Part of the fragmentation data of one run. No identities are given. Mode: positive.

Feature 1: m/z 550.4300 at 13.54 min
- 121.103 6
- 123.042 8
- 137.059 7
- 171.137 100
- 172.142 16
- 179.069 6
- 208.105 8
- 229.044 11
- 237.106 7
- 281.050 11

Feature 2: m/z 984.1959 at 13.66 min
- 223.064 48
- 285.008 25
- 299.063 73
- 355.069 100
- 356.072 48
- 357.066 51
- 359.021 33
- 371.102 77
- 429.090 37
- 445.125 31

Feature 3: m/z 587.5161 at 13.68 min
- 161.019 69
- 173.086 90
- 177.052 65
- 251.094 63
- 283.136 84
- 360.161 84
- 529.274 84
- 536.309 63
- 558.008 65
- 585.464 100

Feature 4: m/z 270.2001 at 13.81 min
- 98.059 20
- 126.092 10
- 140.106 19
- 167.119 23
- 168.101 33
- 169.100 10
- 207.149 29
- 224.128 11
- 225.159 100
- 226.147 32

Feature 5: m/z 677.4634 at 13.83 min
- 273.187 37
- 435.280 38
- 436.292 42
- 495.265 38
- 551.333 37
- 552.331 32
- 590.464 35
- 620.489 53
- 675.420 100
- 675.531 30

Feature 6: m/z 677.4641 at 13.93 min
- 229.156 46
- 287.146 49
- 425.024 45
- 435.288 49
- 493.263 46
- 551.340 51
- 607.388 100
- 615.584 49
- 619.489 86
- 675.265 48

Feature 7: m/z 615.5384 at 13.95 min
- 101.074 64
- 186.136 67
- 239.127 65
- 266.166 73
- 298.140 72
- 441.204 68
- 503.306 88
- 559.520 72
- 613.471 62
- 613.549 100

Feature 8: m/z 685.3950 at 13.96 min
- 137.064 100
- 205.045 77
- 218.918 76
- 223.067 95
- 231.102 78
- 235.135 68
- 279.121 72
- 360.050 84
- 379.247 69
- 499.374 70

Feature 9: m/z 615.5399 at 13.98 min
- 131.009 37
- 217.113 38
- 251.036 35
- 251.126 45
- 343.212 40
- 411.231 34
- 433.018 37
- 559.521 43
- 613.384 36
- 613.557 100

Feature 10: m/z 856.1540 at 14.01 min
- 223.064 60
- 299.063 54
- 300.063 35
- 301.059 40
- 355.063 56
- 356.073 51
- 357.069 100
- 358.069 56
- 361.024 32
- 373.099 46

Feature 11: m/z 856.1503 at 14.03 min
- 223.066 28
- 287.009 43
- 299.062 54
- 301.065 35
- 355.073 36
- 356.069 48
- 357.074 100
- 358.070 25
- 359.025 51
- 360.025 37

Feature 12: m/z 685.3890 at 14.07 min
- 162.051 43
- 175.038 51
- 216.920 76
- 218.920 85
- 226.952 100
- 237.108 77
- 251.030 42
- 343.015 48
- 619.510 56
- 683.624 52

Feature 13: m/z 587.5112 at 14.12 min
- 157.059 57
- 158.967 70
- 200.936 58
- 206.896 79
- 209.076 60
- 216.920 100
- 218.932 65
- 226.957 82
- 251.011 56
- 251.033 97

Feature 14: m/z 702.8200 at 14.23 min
- 158.965 19
- 226.952 100
- 227.955 4
- 294.936 3
- 362.927 14
- 430.914 7

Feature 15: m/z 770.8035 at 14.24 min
- 158.966 14
- 226.952 100
- 227.955 4
- 294.941 5
- 362.926 26
- 430.914 13

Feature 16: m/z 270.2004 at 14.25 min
- 98.061 17
- 126.093 5
- 140.108 27
- 167.118 20
- 168.102 46
- 169.105 9
- 207.149 29
- 208.153 5
- 225.160 100
- 226.159 13

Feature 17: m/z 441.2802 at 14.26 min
- 181.121 22
- 199.135 9
- 209.116 10
- 227.127 9
- 298.165 21
- 312.179 100
- 313.185 15
- 378.243 9
- 396.249 59
- 423.300 15

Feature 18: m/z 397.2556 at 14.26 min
- 178.123 7
- 234.113 13
- 235.118 7
- 236.130 5
- 291.171 64
- 292.175 16
- 297.182 5
- 336.228 100
- 337.232 24
- 338.233 7

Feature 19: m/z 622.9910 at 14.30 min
- 351.959 14
- 393.972 22
- 413.979 18
- 415.972 19
- 455.984 16
- 475.992 25
- 477.989 29
- 540.007 100
- 541.010 11
- 558.011 34

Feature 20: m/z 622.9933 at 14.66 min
- 331.953 16
- 351.961 12
- 393.970 31
- 413.976 18
- 415.974 14
- 455.988 28
- 475.992 22
- 477.991 44
- 540.006 100
- 558.016 37

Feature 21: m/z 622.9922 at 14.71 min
- 331.952 15
- 393.969 26
- 413.978 14
- 415.970 15
- 455.988 21
- 475.995 26
- 477.990 41
- 540.006 100
- 541.008 13
- 558.016 32

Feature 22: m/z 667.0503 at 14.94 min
- 464.823 6
- 465.809 6
- 481.706 5
- 540.002 14
- 544.864 5
- 600.036 6
- 602.025 11
- 622.029 100
- 623.036 22
- 652.927 5

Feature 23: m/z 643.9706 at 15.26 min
- 260.164 25
- 296.906 23
- 344.077 24
- 399.982 24
- 406.373 24
- 440.965 25
- 467.428 30
- 517.111 25
- 561.186 24
- 602.018 100

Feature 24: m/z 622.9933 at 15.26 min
- 331.954 12
- 393.970 19
- 413.976 13
- 415.973 13
- 455.985 15
- 475.994 17
- 477.990 35
- 540.007 100
- 541.006 12
- 558.016 36

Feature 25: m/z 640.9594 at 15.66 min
- 353.066 42
- 384.842 60
- 384.931 42
- 413.993 45
- 546.135 42
- 559.737 42
- 562.016 47
- 598.679 43
- 602.034 100
- 603.031 42

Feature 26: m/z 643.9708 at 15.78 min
- 166.088 27
- 257.033 22
- 353.961 22
- 427.875 25
- 455.973 21
- 496.714 21
- 499.919 21
- 521.227 24
- 602.020 100
- 637.969 24

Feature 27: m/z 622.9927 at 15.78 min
- 331.953 13
- 393.972 21
- 413.978 15
- 415.973 16
- 455.987 18
- 475.994 20
- 477.989 38
- 540.007 100
- 541.009 10
- 558.018 32

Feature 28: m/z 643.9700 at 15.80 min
- 126.010 29
- 184.968 29
- 308.986 37
- 345.973 33
- 456.003 41
- 568.673 29
- 582.008 33
- 602.019 100
- 619.953 34
- 637.950 32

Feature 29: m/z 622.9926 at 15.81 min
- 331.955 15
- 351.961 10
- 393.969 24
- 413.976 20
- 415.974 14
- 455.989 20
- 475.995 26
- 477.989 39
- 540.006 100
- 558.018 38

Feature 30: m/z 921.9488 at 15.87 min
- 301.083 51
- 522.821 46
- 622.025 100
- 677.985 46
- 689.781 45
- 734.687 57
- 765.714 42
- 835.699 49
- 841.562 43
- 864.949 45

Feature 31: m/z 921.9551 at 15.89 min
- 548.368 36
- 554.791 36
- 611.498 30
- 622.022 100
- 643.986 29
- 652.260 28
- 715.641 39
- 750.626 28
- 756.542 30
- 789.991 46

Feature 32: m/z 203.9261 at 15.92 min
- 149.909 41
- 151.929 25
- 166.969 26
- 167.916 100
- 168.921 33
- 177.910 35
- 184.956 37
- 185.925 65
- 186.950 28
- 189.975 30

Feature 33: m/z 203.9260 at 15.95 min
- 132.899 23
- 134.013 15
- 148.936 15
- 150.914 14
- 167.914 36
- 168.926 21
- 177.913 34
- 185.926 100
- 186.933 35
- 201.946 23

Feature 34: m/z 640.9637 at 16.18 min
- 181.026 25
- 283.091 26
- 423.829 22
- 438.840 25
- 495.796 25
- 558.028 23
- 582.013 25
- 582.828 28
- 602.021 100
- 622.031 25

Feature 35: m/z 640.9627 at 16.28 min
- 232.981 24
- 280.816 28
- 331.950 32
- 373.951 24
- 401.852 25
- 403.888 26
- 459.036 25
- 602.025 100
- 603.050 31
- 625.783 29

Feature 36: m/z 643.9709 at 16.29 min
- 166.087 30
- 189.086 27
- 444.835 36
- 451.845 27
- 511.800 35
- 521.311 30
- 564.691 26
- 569.098 29
- 602.020 100
- 603.005 39

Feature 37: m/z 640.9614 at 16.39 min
- 330.852 38
- 417.781 40
- 421.801 32
- 446.732 40
- 450.976 32
- 509.931 51
- 532.803 32
- 585.072 40
- 602.022 100
- 607.620 40

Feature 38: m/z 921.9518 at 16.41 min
- 124.038 38
- 303.115 44
- 582.761 34
- 622.012 100
- 700.694 33
- 730.756 33
- 860.996 39
- 901.612 33

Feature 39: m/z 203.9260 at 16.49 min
- 116.047 29
- 149.905 52
- 158.996 28
- 166.943 35
- 167.916 58
- 168.924 39
- 177.917 25
- 184.956 24
- 185.930 100
- 186.935 26

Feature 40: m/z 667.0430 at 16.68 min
- 540.010 10
- 622.031 100
- 623.028 19
- 624.037 4

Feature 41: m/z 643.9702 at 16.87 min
- 177.954 25
- 300.979 40
- 461.722 22
- 521.936 23
- 563.992 28
- 586.644 24
- 602.020 100
- 603.028 32

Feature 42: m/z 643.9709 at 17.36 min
- 405.049 33
- 426.778 30
- 449.031 33
- 481.769 36
- 516.718 30
- 516.802 33
- 531.761 30
- 532.800 39
- 572.884 40
- 602.020 100

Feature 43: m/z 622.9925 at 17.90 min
- 331.953 13
- 393.970 22
- 413.977 14
- 415.974 12
- 455.987 17
- 475.994 22
- 477.989 43
- 540.007 100
- 541.011 13
- 558.017 35

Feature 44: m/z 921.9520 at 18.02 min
- 130.065 30
- 241.942 29
- 454.236 22
- 622.034 100
- 624.154 24
- 629.083 27
- 643.995 28
- 703.839 24
- 724.870 25
- 741.652 23

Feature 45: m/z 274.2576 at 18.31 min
- 106.086 16
- 123.083 9
- 209.964 9
- 212.240 11
- 218.079 10
- 230.250 24
- 231.176 9
- 246.987 9
- 256.263 100
- 257.272 17

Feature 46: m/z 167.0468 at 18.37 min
- 120.082 15
- 133.016 45
- 134.012 11
- 149.044 14
- 151.024 100

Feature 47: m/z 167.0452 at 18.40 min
- 130.063 19
- 133.013 65
- 151.023 100
- 152.024 47

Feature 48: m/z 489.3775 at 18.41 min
- 195.104 7
- 227.108 7
- 246.083 6
- 281.179 6
- 301.073 8
- 368.303 7
- 426.334 8
- 444.349 100
- 445.346 16
- 446.353 7

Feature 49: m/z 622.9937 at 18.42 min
- 331.954 14
- 393.971 21
- 413.976 19
- 415.973 13
- 455.988 20
- 475.993 23
- 477.988 46
- 540.006 100
- 541.008 12
- 558.017 34

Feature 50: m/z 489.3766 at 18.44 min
- 109.104 6
- 119.018 6
- 127.040 10
- 229.145 7
- 276.910 6
- 320.081 6
- 426.337 13
- 444.356 100
- 445.358 27
- 446.347 29

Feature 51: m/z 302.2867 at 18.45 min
- 106.086 87
- 133.115 79
- 135.082 82
- 153.091 67
- 165.133 76
- 258.278 66
- 263.911 87
- 268.986 66
- 270.975 83
- 284.308 100

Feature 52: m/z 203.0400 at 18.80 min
- 97.012 12
- 121.054 6
- 125.007 12
- 126.011 10
- 153.073 7
- 154.077 10
- 185.041 100
- 186.050 93
- 186.107 7
- 187.054 16

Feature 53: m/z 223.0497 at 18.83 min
- 118.045 25
- 147.096 29
- 150.130 35
- 155.021 33
- 163.075 24
- 191.000 47
- 207.033 68
- 208.037 24
- 209.016 100
- 210.013 63

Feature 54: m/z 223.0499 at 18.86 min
- 112.074 16
- 133.100 17
- 169.037 37
- 180.948 17
- 185.983 19
- 190.999 47
- 207.032 40
- 208.035 45
- 209.013 100
- 211.013 19

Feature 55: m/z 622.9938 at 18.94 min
- 331.951 10
- 393.971 22
- 413.975 18
- 415.972 14
- 455.989 20
- 475.996 18
- 477.989 39
- 540.005 100
- 541.006 13
- 558.018 32

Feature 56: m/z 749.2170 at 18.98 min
- 101.063 85
- 125.058 71
- 146.977 67
- 185.071 72
- 253.108 70
- 317.172 74
- 337.061 75
- 509.308 65
- 659.265 100
- 660.279 85

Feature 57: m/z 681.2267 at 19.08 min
- 173.088 38
- 193.080 30
- 367.207 38
- 545.274 53
- 589.257 44
- 591.274 100
- 592.272 46
- 635.255 36
- 636.272 34
- 678.512 32

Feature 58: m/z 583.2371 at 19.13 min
- 140.076 100
- 153.093 50
- 181.049 46
- 193.151 48
- 243.101 47
- 310.317 63
- 430.044 58
- 537.273 49
- 558.011 58
- 581.333 47

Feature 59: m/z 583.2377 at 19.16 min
- 177.020 94
- 207.093 66
- 247.116 90
- 328.117 78
- 351.012 71
- 387.174 67
- 538.262 68
- 558.012 100
- 559.019 69
- 580.593 68

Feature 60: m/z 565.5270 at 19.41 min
- 281.296 27
- 282.279 100
- 283.275 25
- 299.308 26
- 309.329 9
- 310.309 81
- 311.310 27
- 327.333 16
- 477.211 14
- 563.367 10

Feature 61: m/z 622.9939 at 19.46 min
- 331.952 16
- 393.968 28
- 413.975 16
- 415.972 22
- 455.990 19
- 475.993 30
- 477.989 51
- 540.005 100
- 541.011 18
- 558.018 39

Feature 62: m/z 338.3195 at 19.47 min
- 107.087 100
- 109.099 60
- 125.094 87
- 149.137 87
- 181.156 63
- 223.203 57
- 247.248 60
- 268.272 69
- 270.321 56
- 296.326 90

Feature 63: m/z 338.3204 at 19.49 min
- 97.065 100
- 97.101 55
- 100.113 81
- 109.100 84
- 111.082 72
- 135.114 93
- 149.134 96
- 150.141 62
- 303.300 70
- 336.344 83

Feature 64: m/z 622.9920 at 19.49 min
- 331.954 9
- 351.958 10
- 393.968 20
- 413.974 17
- 415.974 13
- 455.993 13
- 475.992 29
- 477.991 40
- 540.004 100
- 558.013 24

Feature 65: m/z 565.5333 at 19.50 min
- 123.115 9
- 149.095 9
- 281.295 23
- 282.279 100
- 283.286 16
- 309.326 11
- 310.310 72
- 311.315 13
- 327.330 15
- 477.215 18

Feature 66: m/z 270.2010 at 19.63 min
- 98.064 10
- 140.107 13
- 167.118 25
- 168.104 56
- 179.117 10
- 207.149 25
- 224.129 9
- 225.131 11
- 225.160 100
- 226.158 22

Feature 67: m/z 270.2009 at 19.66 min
- 98.059 17
- 140.108 20
- 167.119 16
- 168.103 29
- 169.085 29
- 207.148 20
- 224.170 12
- 225.160 100
- 226.156 20
- 227.157 10

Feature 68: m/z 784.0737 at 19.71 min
- 151.071 45
- 169.078 58
- 197.078 45
- 286.165 100
- 303.237 47
- 313.106 45
- 319.116 47
- 360.332 69
- 554.008 52
- 701.022 53

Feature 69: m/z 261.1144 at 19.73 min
- 97.078 47
- 135.099 50
- 167.080 100
- 185.047 76
- 188.117 51
- 227.128 43
- 242.257 47

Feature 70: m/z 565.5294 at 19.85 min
- 212.170 12
- 281.297 25
- 282.281 84
- 283.283 25
- 299.309 24
- 309.326 19
- 310.310 100
- 311.314 23
- 327.340 24
- 328.341 18

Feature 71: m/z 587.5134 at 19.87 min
- 123.043 100
- 164.993 31
- 179.078 34
- 189.163 39
- 195.097 31
- 209.078 32
- 237.109 70
- 325.098 34
- 325.159 46
- 559.017 45

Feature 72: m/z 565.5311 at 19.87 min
- 203.141 7
- 281.298 11
- 282.279 100
- 283.288 10
- 299.304 27
- 300.312 10
- 309.327 20
- 310.310 78
- 311.313 31
- 521.267 7

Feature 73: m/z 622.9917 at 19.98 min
- 331.952 22
- 351.963 22
- 393.973 27
- 415.971 18
- 455.989 24
- 475.987 30
- 477.991 52
- 540.007 100
- 541.012 19
- 558.014 44

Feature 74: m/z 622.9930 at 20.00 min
- 289.943 12
- 331.955 13
- 393.972 32
- 413.976 13
- 455.991 24
- 475.998 22
- 477.987 36
- 540.006 100
- 541.007 19
- 558.015 33

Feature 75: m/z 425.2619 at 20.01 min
- 149.023 23
- 167.104 20
- 175.077 17
- 193.083 28
- 223.109 19
- 237.105 26
- 298.165 100
- 298.218 18
- 382.232 37
- 422.377 18

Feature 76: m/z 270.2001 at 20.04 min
- 98.064 9
- 126.093 6
- 140.108 21
- 167.122 13
- 168.102 45
- 169.085 8
- 179.116 7
- 207.151 14
- 225.159 100
- 226.149 15

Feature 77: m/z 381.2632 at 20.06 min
- 131.009 16
- 164.108 14
- 180.107 26
- 225.155 17
- 234.112 40
- 236.127 12
- 279.172 14
- 291.170 71
- 292.174 16
- 336.228 100

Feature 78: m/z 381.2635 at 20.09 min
- 126.093 28
- 225.154 25
- 234.111 51
- 246.081 17
- 265.149 24
- 279.169 25
- 291.168 97
- 292.173 40
- 336.227 100
- 337.231 18

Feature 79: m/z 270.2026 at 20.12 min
- 98.065 16
- 123.087 8
- 140.106 18
- 167.118 42
- 168.101 32
- 179.116 21
- 207.148 19
- 225.160 100
- 226.148 31
- 230.139 12

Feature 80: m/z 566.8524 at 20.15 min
- 158.964 44
- 216.919 8
- 226.952 100
- 282.279 88
- 283.284 20
- 299.305 22
- 309.329 8
- 310.309 75
- 311.313 7
- 327.335 14

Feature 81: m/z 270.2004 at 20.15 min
- 98.061 11
- 140.105 31
- 149.069 8
- 167.121 18
- 168.102 29
- 169.090 11
- 207.150 30
- 225.127 16
- 225.160 100
- 226.145 59

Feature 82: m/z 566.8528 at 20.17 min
- 158.966 44
- 226.950 100
- 281.294 9
- 282.281 43
- 283.280 18
- 299.309 12
- 309.329 5
- 310.309 43
- 311.315 14
- 327.336 8

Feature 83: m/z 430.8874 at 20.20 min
- 158.965 100
- 160.965 6
- 182.129 9
- 218.047 5
- 226.950 79
- 251.091 5
- 383.238 5
- 428.309 6
- 429.241 6
- 429.326 14

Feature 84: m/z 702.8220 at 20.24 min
- 158.964 20
- 226.952 100
- 362.926 10
- 430.920 4

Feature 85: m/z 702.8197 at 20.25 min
- 158.966 24
- 226.952 100
- 226.988 4
- 227.954 4
- 294.942 7
- 362.928 13
- 430.912 7

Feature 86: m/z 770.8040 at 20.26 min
- 158.967 12
- 226.951 100
- 294.936 4
- 362.928 21
- 430.911 15
- 498.896 5

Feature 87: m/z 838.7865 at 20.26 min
- 158.965 4
- 226.952 100
- 228.949 3
- 294.938 12
- 362.928 42
- 377.247 4
- 410.856 5
- 430.914 46
- 498.903 6
- 566.890 5

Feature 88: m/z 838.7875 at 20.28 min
- 158.963 6
- 226.953 100
- 227.958 7
- 294.938 13
- 362.924 34
- 430.915 31
- 498.905 6

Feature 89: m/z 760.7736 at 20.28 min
- 158.964 24
- 216.922 51
- 218.918 18
- 226.950 100
- 227.963 7
- 352.895 28
- 354.892 10
- 362.922 14
- 420.886 22
- 422.881 7

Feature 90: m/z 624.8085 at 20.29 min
- 158.965 7
- 216.921 12
- 226.953 14
- 455.984 3
- 477.991 6
- 540.005 12
- 558.017 4
- 622.027 100
- 623.033 14

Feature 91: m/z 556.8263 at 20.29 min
- 133.087 9
- 148.935 11
- 158.964 82
- 216.924 72
- 217.927 12
- 218.923 21
- 226.951 100
- 227.957 13
- 537.352 8
- 554.876 11

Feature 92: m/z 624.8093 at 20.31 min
- 158.964 10
- 216.923 10
- 226.951 20
- 289.942 3
- 393.966 5
- 477.991 7
- 540.006 13
- 558.019 4
- 622.029 100
- 623.030 19

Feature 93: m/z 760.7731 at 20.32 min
- 158.963 12
- 216.925 34
- 218.918 19
- 226.951 100
- 352.894 14
- 354.896 9
- 362.932 12
- 420.878 11
- 430.913 8
- 437.258 5

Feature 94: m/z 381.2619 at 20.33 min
- 126.093 15
- 178.086 17
- 180.104 23
- 225.157 23
- 234.114 44
- 236.130 26
- 279.170 23
- 291.169 90
- 336.230 100
- 337.234 21

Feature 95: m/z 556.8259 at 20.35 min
- 113.058 9
- 158.964 59
- 176.064 9
- 178.901 9
- 205.077 9
- 216.922 100
- 218.922 11
- 226.950 59
- 227.959 10
- 231.058 9

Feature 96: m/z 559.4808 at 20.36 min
- 157.991 12
- 158.963 34
- 161.021 18
- 216.921 100
- 218.924 13
- 226.952 96
- 229.013 12
- 299.050 18
- 365.253 13
- 423.133 13

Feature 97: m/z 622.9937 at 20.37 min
- 158.965 16
- 216.922 23
- 226.951 15
- 331.958 14
- 413.976 30
- 415.975 19
- 475.993 23
- 477.987 39
- 540.006 100
- 558.014 21

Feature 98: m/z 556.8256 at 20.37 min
- 148.963 18
- 158.964 49
- 159.065 22
- 165.009 21
- 173.074 21
- 216.922 60
- 218.919 66
- 219.027 23
- 226.953 100
- 248.876 19

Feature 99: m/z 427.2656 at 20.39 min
- 280.157 21
- 298.165 100
- 325.165 12
- 381.297 18
- 382.232 42
- 382.281 19
- 383.239 21
- 410.285 11
- 424.454 22
- 425.214 14

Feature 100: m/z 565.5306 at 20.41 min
- 158.963 12
- 170.194 6
- 226.950 9
- 282.279 88
- 283.284 15
- 299.303 26
- 309.334 15
- 310.310 100
- 311.313 36
- 327.335 18

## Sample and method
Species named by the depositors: Colostethus panamansis
Mass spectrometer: maXis
Medium: R2A broth
Setting: ventral skin
Extract: ethyl acetate
Title: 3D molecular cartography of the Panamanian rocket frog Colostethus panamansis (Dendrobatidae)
